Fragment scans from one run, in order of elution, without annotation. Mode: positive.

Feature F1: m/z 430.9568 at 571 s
Large (10-100%):
125.1483, 132.1165, 135.1260, 158.9802, 183.1935, 184.9380, 187.1125, 205.0779, 226.9139, 226.9736, 245.1826, 291.2025, 314.2810, 321.2173, 341.4023, 370.7873, 386.3433, 387.3612, 429.3051, 429.3445, 429.3830, 429.4141

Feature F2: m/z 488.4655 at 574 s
Large (10-100%):
109.0735, 109.1128, 158.9796, 161.1433, 216.9508, 217.0945, 221.1339, 275.2154, 329.1489, 333.2822, 353.2120, 357.2636, 388.6739, 401.3763, 416.4046, 428.4028, 429.3871, 482.5884, 485.3997, 485.4504, 486.4427, 488.4655

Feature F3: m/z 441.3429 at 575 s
Large (10-100%):
123.1306, 159.1333, 161.1079, 167.1152, 175.1738, 214.2705, 215.1282, 220.9593, 234.0873, 255.1774, 273.1621, 315.1901, 329.2842, 347.3596, 353.2082, 375.3152, 383.6945, 405.1856, 405.3539, 423.3013, 438.2932, 441.3423

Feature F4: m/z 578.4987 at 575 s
Large (10-100%):
129.0005, 137.1532, 158.9763, 163.0922, 165.0758, 165.1500, 191.1001, 223.1483, 224.2527, 235.1560, 288.9543, 295.1827, 360.3553, 366.3043, 374.1785, 441.3413, 517.5598, 527.8580, 575.3783, 575.5609, 576.4585, 578.4979

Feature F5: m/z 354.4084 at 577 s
Large (10-100%):
95.0947, 97.1123, 107.0973, 123.0946, 124.0527, 138.1480, 154.1783, 160.0586, 185.1326, 186.1333, 193.1003, 197.0702, 203.0980, 205.2082, 217.1026, 232.1302, 253.1655, 283.8879, 284.3237, 285.3300, 295.1689, 300.3188

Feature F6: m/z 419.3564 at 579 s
Large (10-100%):
99.0500, 149.0386, 163.9958, 173.1433, 177.1207, 177.1817, 183.1177, 275.2220, 279.1456, 289.2521, 291.2630, 315.1910, 320.1758, 357.2975, 359.2415, 359.2906, 361.2249, 373.2050, 401.3763, 402.2342, 417.2850, 417.3422

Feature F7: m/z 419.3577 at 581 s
Large (10-100%):
115.0892, 123.1410, 149.0384, 150.0389, 155.0232, 179.1317, 193.0864, 205.1455, 207.1572, 208.1642, 215.0289, 224.2438, 233.1442, 236.1627, 236.1933, 249.1405, 289.2521, 329.2212, 359.2963, 375.2882, 417.3352, 417.3841

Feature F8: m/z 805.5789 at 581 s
Large (10-100%):
61.9586, 117.1073, 138.9563, 206.1331, 351.1463, 362.2584, 387.3095, 409.2907, 415.2262, 459.2866, 471.2843, 472.2924, 482.5695, 527.3489, 581.3129, 619.3468, 675.4191, 732.4940, 741.7782, 802.6369, 802.6870, 803.6526

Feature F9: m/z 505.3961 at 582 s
Large (10-100%):
95.0928, 109.1089, 125.0657, 169.0623, 181.9426, 251.1584, 277.2036, 282.3406, 291.1577, 335.2291, 336.3014, 359.3019, 363.3237, 393.2580, 395.2854, 441.3434, 441.3538, 442.3529, 503.3372, 503.3910, 503.4687, 505.3902

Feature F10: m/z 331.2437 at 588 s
Large (10-100%):
91.0661, 119.0974, 121.1173, 127.0861, 143.1189, 160.1367, 162.1404, 175.1106, 193.1058, 240.2824, 273.2018, 275.1923, 280.2008, 311.3092, 313.2226, 329.1779, 329.2299, 331.2418
Small (0-10%):
223.9429, 270.9526, 311.3408

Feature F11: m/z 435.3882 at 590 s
Large (10-100%):
107.0953, 107.9766, 123.0549, 123.1234, 132.9986, 157.0236, 165.1807, 181.1005, 184.9024, 193.1046, 207.1145, 223.0799, 251.1805, 307.1929, 321.2096, 331.2105, 370.1927, 371.1929, 427.6821, 433.3287, 433.3623, 435.3926

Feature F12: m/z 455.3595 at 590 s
Large (10-100%):
112.0918, 121.0713, 155.0867, 158.9801, 163.1710, 171.0231, 184.9106, 205.2168, 238.1367, 243.3032, 252.8964, 265.2071, 293.2162, 315.1888, 329.1995, 392.2530, 396.3398, 414.2790, 417.4166, 436.4966, 436.5323, 455.3637

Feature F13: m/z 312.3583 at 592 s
Large (10-100%):
107.0891, 131.1047, 149.1023, 158.1080, 163.1685, 165.1167, 179.1264, 199.1433, 200.1277, 240.2392, 247.1526, 284.1999, 294.3351, 295.1929, 298.1756, 312.3593
Small (0-10%):
63.9294, 96.0872, 107.9787, 158.0667, 233.0743, 256.2883

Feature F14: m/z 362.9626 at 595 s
Large (10-100%):
117.1375, 122.9887, 158.9771, 159.9932, 169.0661, 184.9106, 223.1572, 235.1513, 248.1550, 251.1553, 252.8964, 259.1930, 275.1857, 297.1557, 299.1560, 305.1519, 317.2408, 320.3647, 345.2322, 360.2403, 361.2699, 361.3085

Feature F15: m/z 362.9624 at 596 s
Large (10-100%):
121.0735, 121.1086, 123.0483, 138.1129, 158.9773, 165.1091, 192.0975, 193.1058, 217.0359, 226.9716, 237.1701, 249.1845, 267.1490, 279.2188, 307.2522, 336.9807, 345.2433, 361.1851, 361.1994, 361.2168, 361.2463, 361.3081

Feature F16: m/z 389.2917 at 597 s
Large (10-100%):
178.1235, 331.2177, 389.2882
Small (0-10%):
121.0998, 133.9713, 149.0318, 163.0846, 184.9049, 197.1429, 205.1370, 245.1104, 268.1129, 273.2148, 275.2220, 279.7379, 282.1968, 285.1638, 301.1664, 303.2530, 319.2150, 329.1959, 387.2690

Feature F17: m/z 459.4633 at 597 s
Large (10-100%):
97.0123, 137.0670, 154.1387, 155.1189, 164.1284, 164.9326, 209.1504, 225.1389, 271.1099, 305.1589, 307.1789, 331.2986, 337.1999, 347.2335, 387.2699, 391.2327, 397.2438, 403.3071, 421.2725, 456.4883, 457.4450, 459.4606

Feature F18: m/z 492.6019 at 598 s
Large (10-100%):
165.1065, 349.2765, 383.2494, 403.3567, 455.3564, 490.4381, 490.5796, 492.5987
Small (0-10%):
121.0735, 135.0101, 137.0716, 137.1089, 181.0978, 235.1116, 296.8401, 377.3038, 385.1658, 417.3841, 431.3907, 447.3445, 490.3546, 490.3976

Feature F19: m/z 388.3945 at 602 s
Large (10-100%):
89.0582, 123.1234, 126.9874, 135.1188, 137.1159, 177.1446, 203.1236, 206.1103, 217.1063, 223.0858, 234.1756, 237.1303, 250.3075, 260.1135, 264.1385, 277.1704, 291.3310, 292.2047, 317.2585, 345.2631, 348.3285, 363.2441

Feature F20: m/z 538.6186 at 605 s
Large (10-100%):
109.1147, 254.3108, 256.2892, 282.3453, 283.3466, 286.3380, 469.3815, 475.4094, 492.6009, 493.6008, 494.5904, 520.6089, 520.6409, 521.6360, 536.4528, 536.6622
Small (0-10%):
95.1025, 179.0865, 214.7897, 270.3047, 280.3258, 392.2846

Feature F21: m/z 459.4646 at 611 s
Large (10-100%):
133.1134, 158.9726, 189.0284, 197.1261, 201.0693, 205.1398, 221.1310, 259.1482, 279.1556, 319.2755, 343.3094, 373.3243, 377.2458, 402.3340, 402.4298, 413.2426, 415.3209, 443.4002, 444.4277, 457.2815, 457.3785, 459.4637

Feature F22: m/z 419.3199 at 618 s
Large (10-100%):
95.0928, 145.0470, 150.0663, 155.0272, 158.9827, 195.1275, 223.1156, 238.0907, 249.2034, 251.1459, 259.1578, 321.2702, 331.2918, 357.3615, 361.2060, 361.2779, 362.2357, 376.3571, 417.2363, 417.2910, 417.3487, 419.3156

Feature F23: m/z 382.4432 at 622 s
Large (10-100%):
95.0963, 107.9721, 123.0920, 130.1387, 137.1084, 139.0873, 140.1555, 148.1263, 158.1683, 172.1828, 186.2168, 190.9179, 210.1324, 213.1265, 221.1687, 245.1161, 291.1896, 306.1322, 342.2483, 344.2677, 372.4082, 382.4401

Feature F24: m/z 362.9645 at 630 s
Large (10-100%):
137.0717, 158.9799, 181.0737, 185.0812, 190.2262, 226.9739, 232.0757, 251.1527, 253.1118, 261.2030, 263.1948, 277.2103, 296.2301, 300.2691, 303.2392, 305.1381, 305.2068, 307.2453, 360.3932, 361.2008, 361.2577, 361.3007

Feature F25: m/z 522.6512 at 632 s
Large (10-100%):
282.3425, 481.3128, 520.6361, 522.6536
Small (0-10%):
93.0835, 137.1121, 141.1100, 228.2660, 229.2233, 233.1091, 249.1766, 254.3155, 255.3157, 263.2028, 267.1474, 270.8920, 310.3846, 388.3466, 392.2751, 393.2731, 517.8437, 519.3663

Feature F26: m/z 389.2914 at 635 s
Large (10-100%):
108.1029, 166.1081, 273.1885, 319.1653, 387.3370, 389.2920
Small (0-10%):
131.9722, 136.1318, 179.1051, 191.0892, 193.1003, 201.1399, 218.7901, 226.0657, 227.1114, 261.1483, 278.1622, 299.2112, 300.8385, 317.2195, 333.2496, 347.2744

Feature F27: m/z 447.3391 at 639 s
Large (10-100%):
163.1222, 175.9704, 179.0079, 191.0012, 201.1427, 215.1195, 233.1017, 237.1284, 251.1522, 255.1520, 261.0615, 289.2522, 323.1711, 359.2884, 361.2515, 380.2519, 385.3499, 429.3288, 445.2775, 445.3199, 445.3903, 447.3392

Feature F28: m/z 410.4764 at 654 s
Large (10-100%):
156.1519, 158.1700, 159.1710, 175.1686, 177.1023, 186.2175, 198.1167, 212.2332, 217.1239, 266.3104, 277.1606, 277.1970, 307.7025, 322.3951, 336.2066, 343.2730, 349.2728, 396.2963, 407.3281, 408.2628, 408.4674, 410.4753

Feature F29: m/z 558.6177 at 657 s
Large (10-100%):
150.1566, 216.9451, 226.9789, 257.1016, 305.1764, 333.2096, 335.2620, 385.3222, 389.3217, 389.3728, 411.1897, 433.7961, 448.4020, 461.4453, 486.4529, 499.4186, 501.4341, 523.1083, 525.8890, 541.4766, 556.5332, 558.6127

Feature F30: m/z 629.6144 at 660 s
Large (10-100%):
181.1434, 223.1275, 226.9745, 230.1783, 275.1924, 291.1442, 294.9947, 355.1075, 359.2945, 409.3392, 417.4196, 461.4478, 491.3939, 495.3480, 499.5008, 543.4701, 569.5287, 573.5541, 626.4720, 627.4581, 627.5953, 629.6083

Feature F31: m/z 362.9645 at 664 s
Large (10-100%):
122.0457, 131.9791, 133.0032, 158.9805, 161.1433, 180.0894, 193.0948, 199.9363, 207.1232, 223.1195, 226.9747, 243.1760, 293.1754, 303.1878, 305.2324, 307.2279, 325.2032, 340.1378, 344.3355, 361.2618, 361.3091, 361.3688

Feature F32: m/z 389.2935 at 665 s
Large (10-100%):
303.2808, 389.2918
Small (0-10%):
109.1089, 145.0015, 169.1050, 175.1660, 184.9864, 189.0093, 253.1308, 255.0154, 289.1608, 307.1895, 309.0762, 313.1875, 319.2506, 321.1633, 321.2061, 329.2776, 331.1817, 331.2191, 331.2831, 349.2542

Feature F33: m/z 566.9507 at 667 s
Large (10-100%):
158.9810, 226.9758, 241.2956, 254.3136, 282.3461, 284.3262, 464.5682, 563.4380, 564.4397
Small (0-10%):
123.1281, 153.0706, 187.1694, 216.1162, 269.3268, 277.1010, 358.2464, 399.2777, 405.0215, 407.3081, 434.3519, 564.6902, 564.8922

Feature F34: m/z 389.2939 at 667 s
Large (10-100%):
149.0367, 149.1072, 192.0948, 193.1075, 387.2784, 387.3272, 389.2912
Small (0-10%):
123.0527, 123.0991, 138.0990, 145.1166, 179.0040, 179.0838, 239.1761, 251.1617, 253.0006, 262.1754, 319.1902, 328.2289, 333.2133, 333.2407, 387.3684

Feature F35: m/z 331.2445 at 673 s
Large (10-100%):
100.1007, 117.0194, 119.1043, 135.1380, 150.1186, 176.0618, 176.1754, 179.1761, 201.9928, 232.1606, 235.1667, 240.2919, 241.2915, 255.1685, 256.1455, 263.1729, 265.1755, 269.0271, 274.1905, 278.2130, 291.1625, 329.2507

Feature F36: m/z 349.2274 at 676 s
Large (10-100%):
98.0720, 109.0780, 145.1201, 148.1402, 161.1524, 171.1083, 198.1164, 212.1143, 215.1575, 221.1459, 228.1357, 235.1649, 261.1911, 261.2169, 262.2344, 277.1719, 291.1969, 294.1765, 294.7606, 333.2559, 347.2664, 347.3034

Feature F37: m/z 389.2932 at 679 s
Large (10-100%):
73.8773, 107.0990, 135.0806, 179.0195, 189.0802, 189.1131, 197.1355, 235.1722, 249.1453, 249.1763, 259.1523, 263.2188, 277.1491, 281.1899, 283.1928, 291.2584, 329.3030, 331.2416, 332.2542, 371.2784, 372.2794, 373.3244

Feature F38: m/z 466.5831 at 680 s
Large (10-100%):
102.0421, 110.1160, 123.0550, 123.0889, 148.1429, 158.9870, 177.1180, 179.1342, 195.1248, 197.1067, 215.1579, 239.1187, 265.1894, 347.2317, 405.2874, 427.3920, 429.3571, 433.3340, 463.3754, 463.4228, 464.3755, 464.5385

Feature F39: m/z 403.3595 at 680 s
Large (10-100%):
64.0739, 103.0257, 120.1017, 139.1313, 161.1225, 173.1115, 205.1088, 207.1177, 249.1419, 273.1943, 287.1867, 288.2837, 293.1777, 329.2499, 332.2527, 334.2858, 345.2791, 357.2979, 401.2556, 401.2859, 401.3268, 401.3603

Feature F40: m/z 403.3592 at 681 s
Large (10-100%):
111.0979, 123.1089, 130.0097, 133.1169, 147.0621, 221.1141, 221.1673, 226.9804, 277.1893, 293.2188, 305.2801, 317.1909, 318.2624, 331.2619, 335.1673, 349.2063, 360.3145, 384.2887, 387.3109, 401.2786, 401.3243, 401.3608

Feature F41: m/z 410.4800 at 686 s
Large (10-100%):
71.0782, 123.0650, 125.0782, 150.1171, 158.1762, 159.1869, 160.2071, 179.0947, 186.2147, 187.2149, 217.0723, 221.1501, 228.0708, 252.1742, 289.2384, 301.9408, 307.2419, 325.2109, 343.2741, 349.1736, 391.2390, 408.3759

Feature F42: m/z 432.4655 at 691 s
Large (10-100%):
90.9893, 105.0787, 133.1241, 149.1179, 158.9879, 161.0421, 219.1624, 221.1885, 226.9829, 228.0617, 229.0849, 233.0820, 250.1616, 277.1898, 277.2126, 291.2696, 315.2412, 321.2564, 333.2503, 362.3243, 389.3250, 430.3164

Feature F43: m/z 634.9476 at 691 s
Large (10-100%):
207.1126, 226.9863, 235.0706, 294.9821, 305.7226, 352.9402, 362.9794, 365.2438, 385.2656, 386.1530, 391.2663, 430.9757, 431.9949, 496.1906, 598.9927, 602.4419, 619.6688, 631.2516, 631.6349, 632.5348, 632.5887, 632.6361

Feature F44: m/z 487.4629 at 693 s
Large (10-100%):
111.0961, 123.0937, 158.9888, 159.1432, 205.1864, 218.1588, 226.9869, 284.3507, 296.3293, 296.3403, 341.2336, 353.3015, 362.2866, 367.3011, 401.3766, 402.3926, 417.3018, 419.3822, 429.3997, 429.4286, 431.3157, 485.3992

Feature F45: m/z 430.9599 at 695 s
Large (10-100%):
90.9905, 158.9859, 163.1533, 193.1066, 215.0566, 221.1385, 229.1123, 311.3470, 327.1597, 329.3018, 333.2180, 345.2683, 360.2817, 371.3562, 372.3081, 373.3612, 393.2657, 428.3901, 429.2920, 429.3504, 429.3648, 429.4131

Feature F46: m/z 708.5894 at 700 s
Large (10-100%):
216.9585, 219.1541, 226.9941, 306.2004, 365.9946, 368.9491, 371.9477, 415.2924, 434.1862, 523.5708, 551.4123, 572.5097, 595.6717, 607.4854, 608.4928, 609.5338, 631.7535, 663.5609, 664.5654, 705.6240, 705.9233, 706.6052

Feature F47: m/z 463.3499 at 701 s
Large (10-100%):
111.0166, 123.1162, 133.1176, 169.1081, 189.0815, 220.0979, 220.1838, 278.2356, 289.2562, 327.2035, 337.2969, 349.2118, 377.3386, 381.2687, 394.3922, 401.2765, 401.3708, 405.3479, 444.3824, 461.3373, 461.3825, 461.4339

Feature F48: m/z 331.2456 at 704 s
Large (10-100%):
137.1205, 148.1318, 153.1103, 163.9225, 184.1384, 189.1145, 192.1706, 201.0850, 214.0513, 254.2150, 273.2087, 288.8199, 288.8436, 291.2063, 304.2465, 315.2001, 316.2116, 329.2375

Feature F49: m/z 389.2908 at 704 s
Large (10-100%):
122.1244, 149.1195, 163.1309, 179.0234, 189.0844, 193.1098, 214.1533, 216.1357, 221.1391, 245.1570, 272.1503, 275.1995, 319.2061, 320.1990, 334.2589, 335.0928, 347.2101, 363.2812, 370.2572, 386.8454, 387.2762, 387.3038

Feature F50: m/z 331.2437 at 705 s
Large (10-100%):
97.8995, 109.0811, 109.1144, 121.1059, 123.1075, 126.9086, 133.1201, 155.0945, 188.0567, 193.1100, 197.9026, 197.9530, 201.1839, 207.1364, 231.1331, 252.7984, 261.1840, 275.2129, 286.2582, 315.1967, 327.3228, 329.2451

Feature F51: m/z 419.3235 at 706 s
Large (10-100%):
117.0573, 157.1089, 193.1089, 204.1365, 217.0820, 233.1134, 251.1617, 261.1872, 277.2176, 283.1616, 317.1823, 329.2487, 333.2990, 349.2011, 355.2341, 363.2563, 373.3201, 399.3137, 401.1774, 401.3634, 417.3180, 417.3652

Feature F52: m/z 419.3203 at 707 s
Large (10-100%):
158.0510, 164.1113, 165.0817, 171.0918, 175.0563, 175.1037, 177.1139, 183.1944, 207.0792, 207.1687, 216.9563, 223.1180, 238.2041, 243.7971, 246.1555, 299.7430, 305.2127, 357.2927, 357.3684, 416.4813, 417.3148, 417.3641

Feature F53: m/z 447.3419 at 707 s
Large (10-100%):
123.0590, 158.9910, 175.0616, 175.1722, 179.0144, 193.1128, 199.1647, 273.1695, 285.1917, 327.9427, 331.2419, 345.2562, 355.3206, 385.3441, 388.2622, 388.3681, 390.3555, 399.2940, 445.3089, 445.3535, 445.3924, 445.4348

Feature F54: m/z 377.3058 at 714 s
Large (10-100%):
91.0709, 107.9805, 137.1512, 169.0751, 181.1048, 192.8230, 193.1133, 221.1516, 241.0919, 267.1600, 269.1124, 280.2424, 289.1829, 291.2462, 305.2690, 306.2053, 318.2725, 319.2249, 320.2642, 333.2527, 358.3633, 375.3053

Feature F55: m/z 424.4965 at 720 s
Large (10-100%):
57.9730, 109.1112, 121.1110, 123.0610, 123.1304, 127.0507, 147.1384, 158.1715, 172.1906, 173.1956, 182.1183, 188.2096, 193.1127, 196.1255, 207.0875, 209.1377, 223.8792, 249.1476, 296.3684, 357.1848, 422.2848, 422.3159

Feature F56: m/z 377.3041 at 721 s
Large (10-100%):
107.0922, 107.9756, 128.9703, 135.1296, 136.1310, 153.1070, 174.9655, 193.1115, 206.1619, 212.0769, 245.1081, 247.1222, 260.1724, 262.1538, 292.2029, 311.2023, 319.1815, 319.2336, 336.2453, 361.2353, 375.1988, 375.2915

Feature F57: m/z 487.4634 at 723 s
Large (10-100%):
147.0222, 163.0980, 173.0448, 176.0849, 205.0645, 213.0390, 247.1552, 249.0332, 263.2079, 276.1673, 277.2334, 279.2421, 280.3342, 295.3540, 322.2993, 352.4059, 364.4227, 377.2438, 401.3629, 421.3174, 429.3911, 485.4543

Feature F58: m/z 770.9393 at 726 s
Large (10-100%):
226.9873, 289.0829, 293.2197, 294.9844, 295.2512, 349.2831, 362.9824, 363.0449, 401.1799, 412.3682, 427.3524, 430.9841, 483.4774, 498.9777, 517.0499, 522.6838, 767.7090, 767.8110, 767.8459
Small (0-10%):
378.9626, 441.0602, 607.4557

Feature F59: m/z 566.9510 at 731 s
Large (10-100%):
158.9786, 226.9751, 282.3458, 564.4491
Small (0-10%):
172.1391, 227.9807, 240.2937, 254.3045, 256.2821, 261.1773, 277.2075, 293.1618, 371.2008, 387.2509, 453.2792, 454.5429, 464.5643, 520.6484, 533.9074, 563.4372, 563.9844, 565.4133

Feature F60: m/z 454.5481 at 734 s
Large (10-100%):
103.9670, 109.1214, 150.1078, 157.0362, 181.0993, 191.0508, 211.1621, 226.2744, 228.2543, 230.2700, 231.1246, 237.1120, 254.3092, 255.1871, 258.3031, 295.1794, 319.1547, 409.2588, 436.5308, 452.3071, 452.5348, 454.5487

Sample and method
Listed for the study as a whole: Acropora, Porites
Mass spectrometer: maXis
Transect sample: B
Setting: Vostok island
Extract: 70% methanol
Material: coral or algae tissue disc
Method: maXis qTOF positive mode
Study: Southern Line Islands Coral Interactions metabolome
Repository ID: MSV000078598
